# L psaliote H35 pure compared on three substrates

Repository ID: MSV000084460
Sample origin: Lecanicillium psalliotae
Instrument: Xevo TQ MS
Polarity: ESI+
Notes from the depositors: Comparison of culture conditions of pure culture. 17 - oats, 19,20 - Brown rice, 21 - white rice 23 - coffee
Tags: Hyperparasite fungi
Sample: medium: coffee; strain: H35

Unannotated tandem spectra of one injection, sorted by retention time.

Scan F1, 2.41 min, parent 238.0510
mass	Abund
130.0547	17
150.0524	18
152.0255	26
164.0674	19
174.0879	14
178.0844	18
180.0684	17
191.0908	21
192.0988	100
194.0782	30
196.0178	39
196.0392	18
197.0194	26
197.0441	48
198.0315	36
201.1098	18
202.0853	23
206.0833	34
214.0257	16
220.0956	76
222.0450	13
238.0532	20

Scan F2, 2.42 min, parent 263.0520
mass	Abund
152.0663	28
162.9707	21
177.1362	21
179.0292	22
179.9741	100
180.0250	30
188.0733	33
190.0850	30
191.0810	26
204.1018	46
206.0837	19
216.1092	24
220.0979	33
221.0045	35
223.0201	39
224.0189	19
225.0400	19
225.0953	27
234.0743	38
244.0967	27
246.0774	45
248.0925	52

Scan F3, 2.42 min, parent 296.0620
mass	Abund
164.0806	18
192.0632	12
196.0222	12
218.0811	11
236.0870	21
239.0426	13
246.0779	17
248.0987	14
254.0550	12
254.1069	49
255.0348	18
256.0395	35
256.2685	18
257.0385	11
278.0950	34
278.1065	23
278.1276	18
279.0528	100
279.0717	21
279.1048	13
280.0577	14
281.0581	16

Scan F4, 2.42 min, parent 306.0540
mass	Abund
136.0616	100
137.9678	2
152.0719	5
153.0715	2
167.0866	2
176.0731	2
181.0496	1
194.9763	1
234.0745	3
239.1102	1
246.0755	24
265.0455	2
265.0728	2
265.9998	1
269.0269	2
274.0580	2
288.0879	31
288.1187	2
289.0524	2
289.0782	1
289.1000	2
290.1009	3

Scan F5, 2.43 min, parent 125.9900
mass	Abund
80.0511	100
88.0242	26
94.0325	59
98.0597	36
103.0528	37
108.0456	99
111.0326	78
111.0399	18

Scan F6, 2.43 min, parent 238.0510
mass	Abund
122.0592	54
153.0490	16
158.0556	15
160.0727	27
164.0694	21
178.0867	20
192.1010	73
193.1060	17
194.0747	17
196.0235	17
197.0263	20
197.0481	68
198.0347	15
198.0519	39
199.0213	38
201.0481	16
206.0822	21
216.2152	20
220.0970	100
222.0732	31
222.1064	25
223.0176	28

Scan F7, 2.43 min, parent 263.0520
mass	Abund
120.0487	11
150.0561	12
162.0563	18
172.0769	13
179.9762	26
197.9749	14
202.0863	22
203.2087	10
218.1140	12
219.0890	11
220.0989	17
223.0210	33
225.0332	12
225.0458	11
244.0978	29
245.0889	15
246.0801	100
246.1088	21
247.0773	14
247.1120	15
248.0911	19
248.1254	23

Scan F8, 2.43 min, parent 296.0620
mass	Abund
109.0566	14
152.0656	18
162.0547	49
190.0844	75
203.0231	15
203.0785	18
211.0202	22
216.9509	15
218.0809	80
236.0917	48
254.1009	63
255.0056	19
256.2638	14
277.0668	16
278.0994	85
278.1172	24
278.2490	17
279.0564	100
279.0989	26
280.1073	24
281.1294	15
281.8448	14

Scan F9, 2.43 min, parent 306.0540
mass	Abund
136.0625	100
167.0802	9
179.0324	8
222.0034	9
223.0070	15
233.0932	12
234.0755	12
246.1095	12
247.0809	14
248.0861	15
262.0744	15
263.0508	15
265.0610	10
277.1051	12
283.0333	10
288.0793	15
288.1008	22
288.1331	17
289.1272	9
290.1079	28
291.1042	15
292.1063	12

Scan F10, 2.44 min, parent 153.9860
mass	Abund
72.9384	39
81.0746	14
102.0434	20
111.0642	15
112.9945	12
113.9630	60
114.0405	18
114.9980	12
120.0078	34
126.0536	14
128.0588	14
128.0862	18
129.0713	16
132.0598	22
138.0209	23
138.0357	29
138.0869	12
139.0652	100
140.0683	13
141.0370	16
148.0254	12
152.0719	12

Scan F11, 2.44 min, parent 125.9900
mass	Abund
93.9857	25
97.0772	25
97.0878	24
100.0222	19
103.0599	94
108.0460	100
110.0595	40
111.0361	19

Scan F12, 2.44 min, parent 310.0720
mass	Abund
136.0629	100
140.0206	10
167.1142	7
168.0669	7
183.0246	8
209.0204	8
225.0415	8
226.0331	22
227.0365	15
228.9939	15
230.0803	14
250.0437	11
266.0830	8
269.0708	8
271.0262	13
272.0618	12
291.0849	8
292.0786	8
292.1058	20
292.1207	12
293.0789	9
295.0883	22

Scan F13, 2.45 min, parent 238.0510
mass	Abund
137.0481	8
147.0641	8
152.0286	10
160.0732	10
166.0792	10
176.0687	12
178.0838	17
178.0938	40
179.0297	17
179.0796	9
192.0934	17
192.1037	68
193.1093	28
194.1157	9
196.0202	19
197.0383	18
199.0195	34
204.0652	10
206.0828	11
220.0980	100
221.1039	17
223.0177	38

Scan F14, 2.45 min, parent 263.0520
mass	Abund
108.0418	29
160.0752	45
179.0283	67
179.9733	69
180.0286	39
188.0701	83
202.0845	34
203.0755	28
206.0821	100
221.0376	28
223.0199	96
223.0436	37
224.0257	29
244.0585	32
244.0997	39
245.0860	28
246.0577	31
246.0770	42
246.1201	53
247.1132	36
248.0895	31
248.1288	36

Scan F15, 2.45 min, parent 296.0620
mass	Abund
124.1376	23
152.0714	22
165.0753	22
173.0715	25
192.0600	27
193.0700	44
196.0095	25
203.0708	23
203.0816	31
212.0729	26
216.9574	19
217.0929	20
218.0797	29
220.0953	20
236.0928	48
239.8969	30
240.0842	26
253.1216	28
254.1037	91
257.0123	18
278.1032	100
278.1380	19

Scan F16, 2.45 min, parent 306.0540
mass	Abund
176.0273	30
180.1088	38
190.0890	30
196.0198	30
219.1199	38
235.0615	50
240.9839	57
262.0710	91
264.9832	33
265.0255	43
268.0732	34
270.1169	30
272.0544	45
278.1028	40
288.0749	35
288.0921	46
288.1267	62
289.1192	32
290.0559	100
290.0947	56
291.0977	40
291.1402	34

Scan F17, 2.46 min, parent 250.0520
mass	Abund
122.0581	23
126.0530	21
134.0605	27
136.0740	37
150.0553	28
160.0754	21
162.0610	19
186.0916	19
187.0870	19
190.0861	34
204.0659	17
204.0861	22
204.1061	25
206.0788	24
209.0370	21
211.0171	23
224.1312	22
232.0962	100
233.1018	18
234.1108	53
235.0635	23
236.0951	19

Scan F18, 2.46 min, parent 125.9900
mass	Abund
80.0525	23
81.0659	23
82.0660	27
98.0630	23
103.0563	32
108.0380	100
108.0467	73
109.0505	80
111.0330	46

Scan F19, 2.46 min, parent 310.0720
mass	Abund
119.9623	46
136.0649	86
150.0993	69
152.0622	74
221.0588	39
224.9728	59
227.0579	44
232.0999	43
237.0733	39
251.0298	66
251.0432	55
265.0575	47
269.0329	42
271.0177	87
274.1096	81
283.0634	76
292.0385	79
292.1124	56
294.1236	100
295.0482	48
295.0966	48
296.0901	60

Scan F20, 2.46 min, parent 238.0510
mass	Abund
160.0791	13
164.0637	17
178.0862	45
179.0295	15
180.1077	18
183.9323	14
188.0474	14
188.0771	12
192.1034	100
193.1048	14
195.9239	17
197.0391	19
199.0206	20
201.0336	15
204.1030	12
219.1092	12
220.0731	19
220.0970	93
220.1408	12
222.0690	21
222.1120	35
223.0204	14

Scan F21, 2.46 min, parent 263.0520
mass	Abund
108.0423	35
190.0883	44
200.0678	38
202.0854	27
204.0600	45
206.0786	60
216.0676	25
217.1005	30
218.1193	32
219.1152	44
220.1221	28
226.0868	36
235.0687	29
244.0604	100
244.0854	25
244.1010	51
245.0679	32
245.0988	27
246.0742	37
248.0913	35
248.1236	26
249.1215	25

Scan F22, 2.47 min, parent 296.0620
mass	Abund
148.0655	29
162.0563	48
163.0587	32
179.2283	36
190.0762	33
190.0897	53
200.0737	99
210.0356	34
218.0789	94
236.0884	86
237.0388	28
238.1059	40
251.0350	34
251.0983	30
254.0346	39
254.0980	78
255.1037	100
260.0911	31
278.1059	97
279.1117	66
280.0639	35
281.0798	31

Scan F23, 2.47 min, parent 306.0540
mass	Abund
136.0593	45
177.0741	44
188.0746	75
214.1264	42
223.0057	74
223.0255	39
223.0652	47
248.0641	35
251.0234	45
251.0337	100
262.0714	94
264.0861	70
266.0330	37
278.0938	62
288.0880	64
288.1243	82
289.0765	53
290.0613	49
290.1019	99
290.1258	59
291.0594	66
291.1506	43

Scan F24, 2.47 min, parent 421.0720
mass	Abund
163.0375	17
199.0174	12
228.0732	13
238.0380	13
243.0230	30
279.0667	19
283.0703	13
318.0308	17
321.0922	12
334.0500	15
361.0426	16
376.1172	14
377.0975	23
379.0014	14
379.0683	19
380.0390	16
383.1912	14
385.0948	100
386.0976	45
403.1093	27
404.1266	17
405.0493	15

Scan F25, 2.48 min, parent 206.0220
mass	Abund
134.0606	40
136.0801	27
148.0747	58
150.0850	30
160.0747	46
162.0920	100
164.0689	26
164.1044	26
165.0125	30
165.1173	60
166.0510	34
167.0242	31
172.0786	30
178.0892	83
187.0658	41
187.0869	37
188.0502	40
188.0676	78
188.1102	25
189.0623	30
190.0875	63
191.0896	27

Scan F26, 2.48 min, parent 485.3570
mass	Abund
102.0934	3
104.1026	1
150.9658	1
184.1698	14
185.1710	1
202.1083	2
243.0478	1
284.1807	1
302.1941	6
304.0472	1
345.2374	1
353.1266	1
385.2702	6
386.2627	1
386.2837	1
387.8179	1
424.3085	1
425.0778	1
429.1943	2
441.1024	1
467.0785	1
485.3588	100

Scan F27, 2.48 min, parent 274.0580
mass	Abund
145.0831	35
166.0603	49
200.0666	43
204.0558	33
214.0828	51
215.0941	100
220.9758	39
227.0734	37
228.1012	37
231.0786	46
233.0014	33
233.0420	60
235.0145	42
240.1021	33
245.0774	34
246.0979	53
256.0975	64
257.1003	74
258.0717	55
258.1107	74
259.0796	46
259.0953	40

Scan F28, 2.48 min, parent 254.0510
mass	Abund
125.0141	11
149.0772	11
150.0775	100
152.0715	12
163.1020	11
194.0818	33
207.0826	10
210.0218	10
212.0385	11
212.0564	18
214.0820	10
218.1186	12
219.1088	11
235.1228	12
236.0561	16
236.0927	26
236.1211	11
237.1207	11
238.0481	18
238.1154	53
239.0627	14
239.0892	12

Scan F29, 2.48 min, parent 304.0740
mass	Abund
170.0541	19
172.8642	44
177.0680	18
202.0844	22
209.0851	20
221.9722	18
224.0010	17
234.0698	20
244.0996	29
246.0740	32
247.0871	21
260.1042	34
261.0844	22
262.0609	19
262.0749	48
263.0543	34
265.0292	50
266.0341	17
286.1104	100
287.1017	34
289.1053	42
304.0707	49

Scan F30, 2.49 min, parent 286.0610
mass	Abund
140.0792	3
199.0924	4
207.0467	13
223.0421	4
226.0861	12
228.1013	5
230.0826	4
244.0894	4
246.0991	5
247.0149	4
251.0340	100
252.0300	5
253.0997	4
254.0753	4
267.0514	3
268.1015	10
269.0474	31
269.0758	6
270.0775	9
270.1142	6
271.1094	5
272.0919	18

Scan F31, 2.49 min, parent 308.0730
mass	Abund
136.0641	6
180.1449	5
207.0381	7
207.0508	6
207.9818	5
223.0418	7
234.0769	13
237.1397	8
250.1093	4
251.0359	100
252.0346	6
262.0663	14
265.0496	14
265.0681	5
269.0450	35
270.0521	5
289.1221	5
290.1017	6
291.0688	12
292.0773	4
293.1143	5
308.0746	9

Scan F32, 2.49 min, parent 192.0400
mass	Abund
108.0424	33
122.0594	54
134.0595	76
135.0725	50
135.0934	25
137.0776	29
146.0580	74
147.0661	29
148.0748	76
149.0779	32
150.0564	91
150.0901	32
162.0940	32
163.0925	31
164.0697	88
164.1096	44
173.0681	100
174.0886	89
175.0623	28
176.0565	39
176.0739	30
176.1046	28

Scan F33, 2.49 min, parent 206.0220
mass	Abund
134.0583	53
136.0751	22
146.0622	22
147.0658	31
148.0763	100
160.0708	47
162.0578	23
162.0734	31
162.0902	93
163.0425	55
165.0119	27
166.0549	23
167.0274	33
178.0875	27
179.0809	35
180.1015	59
187.0863	26
188.0748	40
188.1076	28
189.0766	25
190.0487	30
190.0862	58

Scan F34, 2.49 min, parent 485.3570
mass	Abund
84.0837	5
102.0956	5
128.1082	2
184.1697	16
185.1695	6
202.1075	2
226.9997	2
241.0329	1
242.0459	3
249.9921	1
293.0209	2
302.1928	12
308.0819	3
319.9850	3
351.0555	1
359.1795	3
365.4082	1
385.2710	7
391.1483	4
443.0869	1
467.1574	2
485.3582	100

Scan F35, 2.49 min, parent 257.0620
mass	Abund
132.9999	26
137.0760	13
150.0755	20
150.9472	15
155.0510	14
165.1050	15
174.0896	13
178.0886	16
178.0995	57
179.0792	18
197.0854	13
200.1066	13
213.0211	14
213.1032	11
216.1048	17
218.0757	12
238.1202	100
239.1057	18
241.0771	23
242.0822	16
242.1179	16
243.0481	19

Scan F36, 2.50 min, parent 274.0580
mass	Abund
163.0781	25
176.0706	39
209.0657	28
214.0881	27
215.0818	26
215.1004	68
225.8672	27
231.1156	28
232.1014	46
232.9989	90
233.0324	80
235.0213	38
241.0500	26
246.0697	31
255.0787	60
256.1067	27
257.0890	66
257.1275	51
258.0764	100
258.1150	67
259.0865	57
259.1119	25

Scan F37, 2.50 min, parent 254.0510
mass	Abund
121.0543	10
122.0640	8
148.0769	9
152.0847	11
162.0560	8
171.0252	8
176.0815	9
178.0977	31
194.0828	39
207.0505	8
208.0834	7
212.0479	9
214.1230	9
219.0213	9
222.0720	14
235.1139	11
236.0898	12
238.1070	36
238.1185	100
239.0645	10
239.0987	11
239.1233	13

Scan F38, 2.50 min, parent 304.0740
mass	Abund
149.0741	24
163.0370	24
204.0985	36
223.9930	32
228.1525	34
230.0810	29
234.0887	34
244.0593	27
244.0897	30
244.1240	30
245.1234	24
246.0783	24
262.0737	100
265.0319	24
285.0856	22
286.0741	26
286.1076	75
287.0525	59
287.1400	55
288.0964	50
288.1214	54
289.1207	34

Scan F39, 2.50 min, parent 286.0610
mass	Abund
93.0601	13
166.1269	14
180.1090	15
203.9582	13
223.0051	17
226.0832	14
227.0336	31
230.0824	19
242.0802	14
242.1205	24
243.1110	13
244.0984	17
248.0501	12
251.0357	100
254.0803	31
267.1132	16
268.1016	22
269.0463	56
270.0739	26
270.1167	25
271.1137	15
272.0973	35

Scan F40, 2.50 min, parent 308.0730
mass	Abund
136.0616	18
183.0367	22
207.0415	22
207.8869	26
226.0955	17
233.9875	17
234.0792	65
235.0773	17
238.9840	28
241.0529	31
251.0299	100
251.0469	26
252.0314	21
262.0723	72
265.0549	17
269.0372	51
274.1117	25
276.1189	19
289.1232	18
290.0943	40
290.1503	20
292.1191	68

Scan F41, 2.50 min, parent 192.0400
mass	Abund
108.0461	23
122.0603	29
124.9929	13
134.0625	27
136.0735	32
146.0592	62
147.0706	18
148.0749	36
153.0141	18
155.0281	22
163.0627	12
163.0759	11
164.0715	100
164.1084	23
165.0702	18
173.0697	13
174.0553	22
174.0911	18
175.0576	19
176.0700	37
176.1059	15
177.1022	24

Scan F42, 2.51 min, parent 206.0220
mass	Abund
133.0459	23
146.0590	81
147.0681	58
148.0750	43
149.0784	38
160.0793	48
161.1092	33
162.0521	56
162.0928	48
164.0719	60
165.0141	91
166.9560	31
167.0266	32
168.0246	30
176.0707	50
180.0973	20
187.0842	24
188.0704	100
188.1059	26
190.0845	87
192.0981	42
206.0237	36

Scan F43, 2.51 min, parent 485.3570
mass	Abund
102.0909	16
133.0584	22
170.0592	14
184.1801	24
195.0309	19
262.0050	15
289.0347	14
302.1974	13
313.0321	32
326.1478	34
348.1297	24
379.8636	16
387.2730	24
407.1631	18
411.0269	23
425.0219	26
440.1669	27
442.0995	14
447.0706	17
469.1215	14
482.0208	22
485.3566	100

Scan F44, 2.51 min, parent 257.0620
mass	Abund
137.0686	34
165.0961	25
173.0733	32
176.0054	30
176.0732	27
177.9915	26
191.0347	58
197.0530	34
197.0930	58
200.0694	51
215.0424	26
216.0623	29
216.0996	79
225.0396	32
231.0897	61
232.0999	27
238.0589	34
238.0701	40
238.1165	100
241.0755	84
241.1339	31
242.0785	70

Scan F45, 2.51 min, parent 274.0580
mass	Abund
164.0699	71
175.0914	38
189.0147	46
203.0883	46
214.0894	100
215.0863	38
228.0811	41
228.1028	43
230.0798	79
232.0936	63
233.0486	38
234.0361	38
235.0165	67
248.1276	35
255.0610	64
255.0835	36
256.0382	95
256.0946	83
258.0767	98
258.1122	60
259.0751	54
260.0977	81

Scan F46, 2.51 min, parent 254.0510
mass	Abund
115.9931	34
148.0757	35
172.0708	35
178.1163	31
193.0069	39
193.0801	34
194.1340	32
197.0522	37
208.0982	61
212.0588	31
213.0414	41
213.1029	31
214.0809	41
214.0943	40
222.0709	33
226.0882	32
227.0991	31
236.0649	32
236.0911	39
237.0982	41
238.1140	100
240.0900	32

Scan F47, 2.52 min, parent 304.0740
mass	Abund
85.0817	30
102.0924	66
123.1197	31
124.1233	25
136.0706	38
162.0755	38
166.9609	27
204.0656	26
243.0762	28
243.0893	25
244.0970	67
259.1115	31
262.1119	45
275.0748	25
285.0842	32
286.0963	63
286.1153	60
287.1084	42
288.0865	26
288.1190	100
290.0985	59
304.0772	26

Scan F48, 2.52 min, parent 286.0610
mass	Abund
182.1018	22
200.9607	25
207.9729	24
226.0784	23
228.1030	48
229.0935	27
230.0830	61
239.0674	50
242.0811	94
244.0965	31
247.0091	32
249.0400	23
250.0708	23
268.0555	23
268.1010	29
268.1177	23
270.0529	26
270.0770	63
270.1029	34
270.1230	32
270.1367	22
272.0956	100

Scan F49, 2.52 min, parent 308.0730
mass	Abund
136.0648	48
151.0759	60
155.0807	33
179.9883	40
220.0964	39
220.9999	45
232.0925	36
234.0742	35
239.0620	41
248.0961	43
264.1286	42
266.0598	37
267.0113	52
269.0366	57
274.1043	35
279.0912	47
289.1167	66
290.1027	100
290.1330	42
291.1301	34
292.1225	98
308.0755	35

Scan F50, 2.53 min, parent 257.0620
mass	Abund
119.0757	37
133.0006	36
155.0751	40
160.0785	40
176.9641	48
198.0941	41
199.0194	39
200.9823	54
211.0155	51
216.0676	57
217.0089	51
221.0043	90
228.0989	45
230.0819	78
232.1006	69
239.0602	45
240.0980	44
240.1158	41
241.0663	36
241.1035	50
242.0826	100
243.0834	38

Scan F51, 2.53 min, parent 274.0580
mass	Abund
189.0153	55
202.1129	40
214.0864	40
215.0785	44
216.0867	35
228.0571	49
228.0885	38
228.1075	39
229.1025	38
231.0861	35
232.0953	62
233.0002	68
236.9952	47
256.0446	70
256.0934	89
257.0432	44
257.0829	63
258.1117	61
259.0889	70
260.0872	100
260.0995	38
274.0607	42

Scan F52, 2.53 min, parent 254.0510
mass	Abund
108.0424	43
115.0519	46
148.0765	44
194.0875	42
195.0721	54
203.1130	74
213.0337	100
213.1014	52
214.0871	79
216.0672	65
217.0008	69
219.1088	59
221.0049	59
222.1121	52
226.0824	49
236.0886	79
237.0364	56
238.0977	69
238.1162	41
239.0837	51
239.1105	67
240.0325	67

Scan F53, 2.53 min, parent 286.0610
mass	Abund
136.0761	24
157.0526	24
181.0762	40
204.9618	39
218.0751	22
228.0999	21
230.0768	47
230.1169	24
242.0813	22
243.0774	28
244.0959	100
246.0414	26
246.1040	28
246.9958	24
247.0173	45
249.0316	23
254.0828	49
268.0588	22
270.0723	28
270.1133	65
271.0823	22
272.0994	68

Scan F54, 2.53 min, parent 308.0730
mass	Abund
168.0313	38
178.0885	35
179.0876	52
211.9582	40
218.1176	32
248.0704	46
248.0890	30
249.0994	37
262.0670	30
262.1051	60
265.1209	33
266.0340	48
267.0018	40
269.0325	46
274.1071	34
290.0898	58
291.0563	36
291.0831	36
292.0448	53
292.0889	43
292.1168	100
293.1180	37

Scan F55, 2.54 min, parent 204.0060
mass	Abund
134.0594	16
147.0687	27
148.0748	63
158.0584	29
160.0753	54
161.0618	22
161.0843	17
162.0538	27
163.0843	17
165.0124	96
165.0986	17
166.0193	17
176.0696	100
176.1038	19
177.0739	15
178.0870	24
183.0228	19
185.0727	38
186.0525	57
187.0891	36
188.0629	19
188.0997	17

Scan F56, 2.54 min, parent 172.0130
mass	Abund
131.0616	23
133.0502	18
144.0826	100
145.0742	39
146.0609	33
146.0952	21
147.0954	19
156.0641	26

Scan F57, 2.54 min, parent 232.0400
mass	Abund
134.0616	26
146.0619	25
149.0184	47
160.0778	21
162.0564	34
165.0119	24
176.0697	27
186.0874	27
187.0856	17
190.0874	29
192.0616	15
193.0060	100
195.0253	22
204.1016	15
206.0770	37
206.1152	16
214.0872	28
215.0833	19
216.0620	19
216.0932	15
216.1068	32
218.0856	83

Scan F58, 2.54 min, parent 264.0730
mass	Abund
160.0747	52
162.0809	40
163.0778	42
179.0238	17
188.0534	20
188.0700	26
206.0403	51
206.0809	33
217.0962	23
218.0850	43
218.1200	23
220.0920	51
223.0182	24
224.0526	53
224.0898	40
226.0841	98
245.0856	17
246.0753	20
246.1132	100
247.1130	24
248.0916	33
250.0319	32

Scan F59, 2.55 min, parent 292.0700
mass	Abund
162.0902	26
168.0795	30
190.0543	27
206.0346	45
206.0795	39
232.0190	38
232.0986	56
234.0321	50
235.1029	50
246.1094	36
249.0769	31
250.0277	100
251.0189	34
254.0105	32
273.0901	65
274.0983	41
274.1139	81
276.0902	32
276.1201	46
277.1228	39
278.0226	55
278.1006	38

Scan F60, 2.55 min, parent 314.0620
mass	Abund
122.0580	34
187.9594	19
253.1141	19
254.0732	22
254.1153	33
255.0220	37
269.0590	37
270.0742	21
271.0715	19
272.0430	42
273.0340	39
277.0234	24
295.0438	20
295.1403	19
296.0829	27
296.0963	34
297.0239	21
297.1337	24
298.1007	100
299.1149	20
300.0826	20
300.1295	23

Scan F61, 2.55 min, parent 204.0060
mass	Abund
108.0420	17
147.0631	30
148.0751	21
149.0181	12
160.0743	33
161.0764	18
162.0543	48
162.0760	53
165.0112	100
167.0239	13
167.0347	13
170.0546	13
174.0905	16
176.0684	33
176.1049	33
176.1999	12
178.0864	18
183.0244	19
188.0685	31
188.0961	14
190.0449	25
190.0759	13

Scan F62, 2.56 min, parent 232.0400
mass	Abund
122.0580	12
149.0183	36
162.0576	13
176.1036	14
187.0900	11
188.0727	35
188.1046	14
189.1010	11
190.0872	43
191.0826	11
192.0636	12
193.0064	100
200.0668	12
204.0677	15
206.0775	17
206.1168	12
214.0866	20
215.1153	12
216.0637	29
216.0961	32
218.0812	19
218.1192	12

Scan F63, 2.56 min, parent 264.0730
mass	Abund
138.0536	24
148.0751	38
160.0766	33
200.1136	22
202.0819	20
206.0344	65
206.0778	100
207.0831	19
218.0797	67
218.1239	31
219.0829	23
221.0003	24
224.0455	55
224.0571	38
224.0897	40
245.1080	26
246.0767	63
246.1100	73
247.0703	51
248.0945	31
248.1318	36
250.1030	47
